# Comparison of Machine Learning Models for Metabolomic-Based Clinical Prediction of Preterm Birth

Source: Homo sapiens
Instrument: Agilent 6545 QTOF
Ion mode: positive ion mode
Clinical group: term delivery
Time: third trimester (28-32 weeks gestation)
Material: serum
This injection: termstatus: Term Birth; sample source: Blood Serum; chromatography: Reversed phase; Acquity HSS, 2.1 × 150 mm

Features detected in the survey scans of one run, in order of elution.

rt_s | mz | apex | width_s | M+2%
885 | 84.945 | 2.0e3 | 14 | -
885 | 138.980 | 2.0e3 | 8 | -
885 | 102.954 | 1.0e3 | 11 | -
885 | 113.947 | 7.4e2 | 11 | -
885 | 115.963 | 4.1e3 | 12 | -
885 | 101.964 | 3.8e3 | 13 | -
885 | 126.967 | 3.5e3 | 13 | -
885 | 124.964 | 3.4e3 | 9 | -
885 | 128.962 | 1.5e3 | 11 | -
885 | 78.999 | 1.4e3 | 8 | -
886 | 117.959 | 1.7e3 | 12 | -
886 | 162.944 | 1.5e3 | 12 | -
886 | 125.972 | 9.5e2 | 15 | -
886 | 70.495 | 8.6e2 | 8 | -
886 | 85.941 | 4.7e3 | 13 | -
886 | 160.949 | 3.8e3 | 11 | -
886 | 205.968 | 7.6e2 | 11 | -
886 | 71.492 | 6.7e2 | 7 | -
886 | 86.941 | 7.3e2 | 13 | -
887 | 252.972 | 9.4e2 | 25 | -
887 | 74.937 | 6.7e2 | 16 | -
887 | 87.936 | 1.8e3 | 13 | -
887 | 187.982 | 1.1e3 | 15 | -
887 | 100.075 | 1.0e3 | 11 | -
889 | 595.491 | 6.5e2 | 12 | -
891 | 282.250 | 8.8e2 | 7 | -
892 | 317.268 | 2.6e3 | 7 | -
892 | 614.533 | 1.7e3 | 11 | -
892 | 299.257 | 1.3e3 | 6 | -
892 | 597.506 | 7.5e2 | 14 | -
892 | 653.427 | 4.2e3 | 12 | 36
892 | 619.489 | 4.1e3 | 12 | 7
892 | 263.236 | 7.3e2 | 10 | -
893 | 369.349 | 7.8e2 | 13 | -
900 | 651.417 | 7.6e2 | 16 | -
902 | 141.958 | 6.3e2 | 8 | -
905 | 90.507 | 3.9e3 | 1 | -
905 | 619.489 | 2.2e3 | 1 | -
991 | 118.122 | 6.5e2 | 9 | -
992 | 924.013 | 3.4e3 | 75 | -
